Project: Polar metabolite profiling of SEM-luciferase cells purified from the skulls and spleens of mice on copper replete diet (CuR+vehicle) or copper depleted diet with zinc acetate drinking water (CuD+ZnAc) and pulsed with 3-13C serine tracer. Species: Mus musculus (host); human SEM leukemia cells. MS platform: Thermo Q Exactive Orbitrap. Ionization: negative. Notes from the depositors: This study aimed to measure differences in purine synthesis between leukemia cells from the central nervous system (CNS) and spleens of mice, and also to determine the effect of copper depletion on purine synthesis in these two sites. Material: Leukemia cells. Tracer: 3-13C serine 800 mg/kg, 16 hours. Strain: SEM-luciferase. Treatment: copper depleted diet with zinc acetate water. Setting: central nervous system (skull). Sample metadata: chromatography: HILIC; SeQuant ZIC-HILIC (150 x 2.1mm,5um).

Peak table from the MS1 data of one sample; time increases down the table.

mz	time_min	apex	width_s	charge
570.999	8.70	1.8e6	35	-
514.139	8.70	9.0e5	16	-
556.108	8.70	7.6e5	11	-
476.085	8.72	3.7e6	11	-
688.215	8.72	3.6e6	10	1
321.048	8.72	2.3e6	24	-
307.075	8.72	2.2e6	15	-
152.060	8.72	2.1e6	13	-
78.959	8.72	2.0e6	6	-
527.127	8.72	1.1e6	8	-
312.173	8.72	1.0e6	52	-
426.940	8.72	8.8e5	21	-
216.015	8.72	8.4e5	13	-
496.121	8.74	2.8e6	10	1
550.118	8.74	1.4e6	16	-
257.092	8.74	1.4e6	9	-
659.234	8.74	1.2e6	7	-
242.081	8.74	1.2e6	14	-
146.058	8.74	1.1e6	11	-
643.175	8.74	1.0e6	6	-
112.052	8.74	8.5e5	21	-
360.036	8.74	6.1e5	10	-
168.028	8.76	4.0e6	16	-
397.116	8.76	3.1e6	13	-
322.079	8.76	2.3e6	16	-
409.100	8.76	1.7e6	24	-
385.127	8.76	1.4e6	11	-
127.999	8.76	8.8e5	10	-
273.093	8.76	8.4e5	18	-
220.033	8.76	7.7e5	9	-
278.048	8.76	6.8e5	6	-
308.982	8.76	6.8e5	22	-
392.053	8.76	4.0e5	11	-
573.149	8.78	3.6e6	11	1
225.065	8.78	1.4e6	14	-
476.166	8.78	1.3e6	11	-
336.329	8.78	9.6e5	98	-
337.043	8.78	7.8e5	11	-
364.992	8.78	6.0e5	15	-
185.987	8.78	5.4e5	32	-
91.718	8.78	4.8e5	13	-
218.036	8.80	2.3e6	21	-
142.981	8.80	1.1e6	62	-
195.052	8.80	9.5e5	13	-
932.251	8.80	6.7e5	9	-
535.028	8.82	1.9e6	29	-
118.051	8.82	1.7e6	32	-
98.967	8.82	1.3e6	78	-
154.028	8.82	9.0e5	9	-
242.177	8.82	7.9e5	21	-
95.962	8.82	5.5e5	16	-
228.065	8.83	1.5e6	17	-
213.018	8.83	1.2e6	11	-
412.065	8.83	1.2e6	19	-
116.072	8.83	1.1e6	17	-
175.002	8.83	6.4e5	8	-
159.030	8.85	1.8e6	44	-
315.097	8.85	1.7e6	9	-
175.091	8.85	1.5e6	16	-
301.067	8.85	1.4e6	7	-
326.189	8.85	1.2e6	46	-
280.037	8.85	1.1e6	15	-
154.063	8.85	1.0e6	35	-
353.055	8.85	9.1e5	13	-
245.063	8.85	8.6e5	17	-
331.051	8.85	7.1e5	9	-
197.003	8.85	6.9e5	25	-
546.129	8.85	6.8e5	10	-
279.073	8.85	6.4e5	18	-
116.983	8.85	5.0e5	9	-
491.130	8.87	2.3e6	10	-
357.156	8.87	1.7e6	15	-
308.063	8.87	1.6e6	11	-
152.012	8.87	1.5e6	22	-
130.051	8.87	1.3e6	13	-
157.124	8.87	8.5e5	22	-
350.074	8.87	7.4e5	11	-
135.045	8.87	6.2e5	63	-
126.020	8.87	4.6e5	22	-
196.062	8.87	4.3e5	96	-
487.202	8.87	4.1e5	16	-
137.041	8.89	3.7e6	10	-
122.986	8.89	1.5e6	25	-
114.020	8.89	1.4e6	13	-
154.013	8.89	1.1e6	17	-
142.051	8.89	1.1e6	29	-
343.093	8.89	9.8e5	16	-
233.031	8.89	6.9e5	15	-
193.008	8.89	5.6e5	10	-
100.004	8.89	4.9e5	10	-
118.999	8.89	3.7e5	14	-
174.964	8.91	1.9e6	16	-
330.045	8.91	1.9e6	10	-
197.979	8.91	1.6e6	27	-
229.960	8.91	1.3e6	39	-
342.558	8.91	9.4e5	14	-
205.160	8.91	8.9e5	13	-
701.073	8.91	7.3e5	10	-
196.071	8.91	6.6e5	16	-
154.048	8.91	6.2e5	18	-
145.051	8.91	5.7e5	30	-
187.025	8.91	5.3e5	32	-
126.986	8.91	5.2e5	13	-
86.025	8.91	4.6e5	26	-
862.160	8.93	2.7e6	11	1
114.056	8.93	2.1e6	44	-
153.990	8.93	2.1e6	9	-
197.980	8.93	1.7e6	14	-
718.116	8.93	1.6e6	10	1
835.139	8.93	1.4e6	13	1
197.977	8.93	1.4e6	15	-
125.995	8.93	8.0e5	27	-
335.063	8.93	7.6e5	15	-
98.025	8.93	6.4e5	35	-
153.946	8.93	5.9e5	14	-
293.052	8.93	5.5e5	11	-
83.025	8.93	4.2e5	31	-
349.186	8.93	4.2e5	6	-
197.057	8.95	2.3e6	16	-
201.022	8.95	1.1e6	25	-
306.051	8.95	9.8e5	11	-
160.008	8.95	8.9e5	14	-
153.067	8.95	7.9e5	13	-
153.987	8.95	6.8e5	9	-
804.116	8.95	6.6e5	8	-
355.090	8.95	6.1e5	7	-
869.193	8.95	5.4e5	10	-
97.041	8.95	4.2e5	15	-
76.238	8.95	3.5e5	11	-
628.074	8.97	2.5e6	13	1
226.084	8.97	2.3e6	14	-
286.051	8.97	1.9e6	14	-
227.962	8.97	1.5e6	13	-
108.004	8.97	9.2e5	14	-
179.047	8.97	9.0e5	15	-
508.056	8.97	7.6e5	14	-
541.011	8.97	5.8e5	8	-
76.017	8.97	4.8e5	14	-
252.022	8.99	1.5e6	16	2
122.991	8.99	1.3e6	42	-
156.996	8.99	1.3e6	13	-
279.000	8.99	1.0e6	24	-
205.036	8.99	9.2e5	11	-
203.050	8.99	8.6e5	18	-
154.994	8.99	8.6e5	21	-
459.066	8.99	7.2e5	13	-
276.988	8.99	5.5e5	21	-
229.987	8.99	5.0e5	45	-
479.088	8.99	3.8e5	9	-
453.090	9.01	1.0e6	18	-
270.074	9.01	7.6e5	14	-
169.062	9.01	6.0e5	17	-
125.766	9.01	5.4e5	16	-
389.035	9.01	5.0e5	23	-
88.041	9.02	3.4e6	40	-
80.965	9.02	2.7e6	72	-
503.086	9.02	2.3e6	14	-
260.072	9.02	1.4e6	16	-
369.022	9.02	1.2e6	14	-
88.004	9.02	1.2e6	210	-
858.141	9.02	1.1e6	9	-
154.006	9.02	8.8e5	10	-
105.997	9.02	7.0e5	17	-
183.971	9.02	6.1e5	19	-
226.997	9.02	5.0e5	13	-
198.062	9.02	4.9e5	19	-
157.062	9.02	4.6e5	19	-
284.268	9.02	4.3e5	53	-
472.065	9.02	3.9e5	6	-
176.994	9.04	1.9e6	13	2
530.106	9.04	1.3e6	14	-
697.056	9.04	8.9e5	9	-
214.084	9.04	6.7e5	10	-
296.022	9.04	6.5e5	13	-
221.083	9.04	5.1e5	80	-
228.052	9.04	4.5e5	14	-
351.095	9.04	3.2e5	13	-
354.074	9.06	2.5e6	11	-
177.993	9.06	1.6e6	13	-
192.989	9.06	1.3e6	13	-
350.976	9.06	9.3e5	35	-
116.983	9.06	6.4e5	31	-
289.030	9.06	6.2e5	19	-
857.066	9.06	5.0e5	9	-
365.003	9.06	4.4e5	9	-
319.032	9.06	4.4e5	13	-
243.063	9.06	4.0e5	9	-
327.181	9.06	3.3e5	15	-
446.035	9.08	1.7e6	13	-
334.127	9.08	1.7e6	13	-
566.981	9.08	8.5e5	10	-
125.002	9.08	7.1e5	30	-
346.103	9.08	4.9e5	9	-
407.085	9.08	4.8e5	14	-
149.046	9.08	4.6e5	19	-
152.996	9.08	4.5e5	13	-
210.983	9.08	4.5e5	13	-
318.061	9.08	3.7e5	7	-
175.995	9.10	3.6e6	15	2
396.972	9.10	7.1e5	19	-
